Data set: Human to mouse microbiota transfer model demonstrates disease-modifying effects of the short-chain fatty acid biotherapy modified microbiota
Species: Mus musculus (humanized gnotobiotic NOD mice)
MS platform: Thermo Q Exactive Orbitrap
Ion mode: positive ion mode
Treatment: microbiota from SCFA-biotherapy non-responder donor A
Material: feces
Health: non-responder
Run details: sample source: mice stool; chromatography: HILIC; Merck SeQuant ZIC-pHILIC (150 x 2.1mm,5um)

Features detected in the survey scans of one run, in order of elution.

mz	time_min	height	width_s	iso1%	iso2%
266.1239	13.65	4.3e6	25	-	-
118.0865	13.65	2.3e6	17	-	-
325.1010	13.65	1.1e6	27	-	-
335.1612	13.67	1.2e6	12	-	-
271.1289	13.68	2.2e6	20	-	-
212.0416	13.68	1.2e6	21	-	-
389.2040	13.68	9.9e5	21	-	-
164.0923	13.70	3.8e6	24	-	-
248.1246	13.70	2.3e6	16	-	-
378.1765	13.70	1.3e6	30	-	-
112.0395	13.70	1.2e6	42	-	-
162.6001	13.70	1.1e6	11	-	-
341.1840	13.70	9.1e5	21	-	-
360.0707	13.70	9.1e5	23	-	-
150.0765	13.71	2.4e6	18	-	-
135.0556	13.71	2.3e6	33	-	-
184.0723	13.71	1.4e6	23	-	-
377.1551	13.71	1.1e6	21	-	-
345.1785	13.71	9.6e5	19	-	-
348.0709	13.73	2.8e6	14	-	-
132.0658	13.73	2.3e6	16	-	-
294.1819	13.73	1.5e6	14	-	-
315.1144	13.73	1.4e6	30	-	-
458.1889	13.73	1.0e6	25	-	-
350.1717	13.73	9.0e5	34	-	-
288.1212	13.74	1.6e6	25	-	-
95.0602	13.74	9.9e5	16	-	-
130.0867	13.76	4.2e6	22	-	-
274.1042	13.76	4.0e6	71	-	-
169.0742	13.76	1.2e6	19	-	-
168.0622	13.76	9.6e5	14	-	-
122.0238	13.77	1.6e6	42	-	-
145.1087	13.77	1.3e6	60	-	-
284.1444	13.77	1.2e6	18	-	-
252.0977	13.77	9.2e5	25	-	-
383.2294	13.79	1.1e6	13	-	-
233.1501	13.80	9.2e5	19	-	-
227.1021	13.80	8.7e5	24	-	-
187.1084	13.82	1.6e6	17	-	-
305.0850	13.82	1.3e6	39	-	-
121.0687	13.87	8.6e5	12	-	-
192.0871	13.88	2.6e6	18	-	-
132.1022	13.88	1.5e6	14	-	-
316.1508	13.90	3.2e6	18	-	-
148.0972	13.90	2.8e6	17	-	-
294.1062	13.90	2.4e6	16	-	-
227.1396	13.90	1.7e6	21	-	-
178.1081	13.90	1.2e6	17	-	-
403.1947	13.90	1.2e6	15	-	-
308.1562	13.90	9.8e5	26	-	-
359.1933	13.90	8.6e5	28	-	-
230.1140	13.91	4.1e6	16	-	-
329.1312	13.91	1.3e6	16	-	-
220.1298	13.91	1.2e6	14	-	-
351.2284	13.91	1.1e6	17	-	-
257.1250	13.91	9.5e5	18	-	-
134.0815	13.93	2.4e6	23	-	-
313.1762	13.93	2.3e6	16	-	-
173.0926	13.93	2.0e6	16	-	-
306.1188	13.93	1.8e6	41	-	-
309.1817	13.93	1.1e6	14	-	-
226.1191	13.93	1.0e6	17	-	-
217.6166	13.93	8.7e5	28	-	-
308.1974	13.93	8.7e5	21	-	-
283.1646	13.94	1.9e6	26	-	-
434.2259	13.94	1.6e6	20	-	-
277.1037	13.94	1.1e6	58	-	-
418.2020	13.94	9.4e5	27	-	-
429.2095	13.94	9.2e5	22	-	-
326.1448	13.94	8.7e5	21	-	-
348.1278	13.94	8.6e5	46	-	-
244.1297	13.96	3.7e6	16	-	-
226.0827	13.96	2.0e6	17	-	-
274.1884	13.96	1.8e6	16	-	-
387.1888	13.96	1.4e6	19	-	-
192.0249	13.96	1.0e6	43	-	-
238.0717	13.97	3.5e6	29	-	-
278.0640	13.97	2.8e6	29	17	-
286.1765	13.97	2.6e6	14	-	-
208.6113	13.97	2.2e6	16	-	-
191.1033	13.97	1.4e6	16	-	-
312.1556	13.97	1.3e6	17	-	-
301.1518	13.99	4.2e6	18	15	-
90.0551	13.99	2.4e6	15	-	-
162.1129	13.99	1.6e6	14	-	-
205.0690	13.99	1.6e6	18	-	-
229.0822	13.99	1.4e6	16	-	-
274.1280	13.99	1.0e6	19	-	-
192.0661	14.00	4.3e6	28	-	-
373.1730	14.00	3.0e6	32	18	-
258.1332	14.00	2.1e6	31	-	-
253.1553	14.00	9.0e5	9	-	-
204.0985	14.02	1.7e6	25	-	-
369.1883	14.02	8.8e5	29	-	-
300.1922	14.03	1.5e6	19	-	-
393.1506	14.05	1.2e6	21	-	-
347.1816	14.05	9.5e5	18	-	-
215.0533	14.06	2.2e6	27	-	-
261.1448	14.06	1.9e6	21	-	-
246.1816	14.06	1.6e6	14	-	-
178.0716	14.06	1.3e6	27	-	-
326.1713	14.06	1.2e6	14	-	-
254.0644	14.06	1.1e6	27	-	-
349.1607	14.06	1.1e6	12	-	-
319.1625	14.06	1.1e6	17	-	-
314.1244	14.06	9.9e5	10	-	-
271.1415	14.06	9.4e5	23	-	-
148.0728	14.06	8.7e5	18	-	-
246.1089	14.08	2.4e6	24	-	-
188.1035	14.08	1.2e6	40	-	-
296.1974	14.08	9.8e5	41	-	-
344.1554	14.08	9.1e5	58	-	-
292.1656	14.08	9.1e5	10	-	-
284.1608	14.08	8.9e5	15	-	-
193.0703	14.08	8.7e5	25	-	-
252.1085	14.09	3.9e6	33	-	-
209.0927	14.11	3.6e6	14	-	-
250.1293	14.11	1.8e6	32	-	-
329.2553	14.11	1.8e6	22	-	-
227.0644	14.11	1.3e6	11	-	-
390.2010	14.11	1.1e6	18	-	-
127.1233	14.11	8.9e5	25	-	-
210.0977	14.14	2.2e6	26	-	-
382.1975	14.14	1.1e6	28	-	-
245.0751	14.16	2.1e6	18	-	-
219.1345	14.17	1.4e6	19	-	-
112.0871	14.17	1.4e6	88	-	-
276.1925	14.19	4.5e6	16	16	-
232.0822	14.19	2.9e6	69	-	-
294.1667	14.19	1.7e6	16	-	-
238.0927	14.19	1.1e6	16	-	-
406.2191	14.19	9.4e5	23	-	-
223.0928	14.20	2.6e6	16	14	-
343.1494	14.20	1.4e6	27	-	-
277.1400	14.23	4.5e6	19	-	-
263.1242	14.23	2.9e6	26	-	-
233.0639	14.23	1.8e6	21	-	-
293.0984	14.23	1.3e6	15	-	-
313.1376	14.26	1.7e6	17	-	-
394.2094	14.26	1.4e6	16	-	-
241.1187	14.26	8.8e5	24	-	-
341.1704	14.28	2.2e6	28	-	-
321.1298	14.28	2.1e6	20	-	-
190.1193	14.28	1.9e6	16	-	-
426.1995	14.28	1.8e6	16	-	-
148.0818	14.28	1.4e6	12	-	-
331.0454	14.28	1.3e6	14	-	-
423.2249	14.28	1.1e6	20	-	-
174.0878	14.29	3.4e6	16	-	-
292.1592	14.29	2.0e6	16	-	-
285.1582	14.29	1.4e6	17	-	-
403.1350	14.29	1.2e6	24	-	-
217.0824	14.29	9.5e5	22	-	-
88.0393	14.31	3.9e6	18	-	-
386.1920	14.31	3.0e6	19	-	-
148.0484	14.31	1.5e6	21	-	-
148.0411	14.31	1.3e6	9	-	-
154.0979	14.31	1.3e6	21	-	-
315.0808	14.31	1.2e6	16	-	-
278.1505	14.32	1.9e6	19	-	-
220.0821	14.34	2.4e6	48	-	-
273.1082	14.34	2.2e6	23	-	-
308.1537	14.34	1.7e6	19	-	-
97.9915	14.34	1.6e6	80	-	-
333.1650	14.34	1.1e6	28	-	-
325.1763	14.34	1.1e6	24	-	-
220.1185	14.35	1.5e6	30	-	-
255.0978	14.35	9.5e5	16	-	-
148.0731	14.37	1.5e6	12	-	-
198.0439	14.37	1.3e6	20	-	-
208.0723	14.38	2.5e6	36	-	-
302.1711	14.38	1.7e6	27	-	-
202.0715	14.38	1.4e6	45	-	-
277.1499	14.38	1.0e6	6	-	-
430.1854	14.38	9.9e5	26	-	-
384.2129	14.40	2.8e6	27	20	-
311.1604	14.40	2.7e6	17	-	-
329.1708	14.40	2.0e6	25	35	-
365.1823	14.40	1.8e6	18	-	-
148.0511	14.40	1.4e6	15	-	-
466.2304	14.40	1.2e6	16	32	-
370.1721	14.40	9.1e5	22	-	-
300.1309	14.41	1.6e6	17	-	-
259.0814	14.41	1.1e6	12	-	-
262.1228	14.41	9.4e5	15	-	-
121.0690	14.41	8.9e5	15	-	-
332.1610	14.43	2.2e6	17	-	-
277.1228	14.43	1.9e6	55	-	-
408.1142	14.43	1.3e6	17	-	-
256.0933	14.45	3.9e6	16	-	-
159.0768	14.45	3.8e6	16	-	-
324.1558	14.45	1.7e6	12	-	-
398.2037	14.45	1.3e6	16	-	-
181.0500	14.45	9.8e5	19	-	-
240.0483	14.46	3.5e6	27	11	-
203.1396	14.46	3.0e6	21	-	-
313.1151	14.46	2.3e6	16	-	-
279.1557	14.46	1.9e6	16	-	-
352.1873	14.46	1.7e6	22	-	-
144.0659	14.46	1.3e6	26	-	-
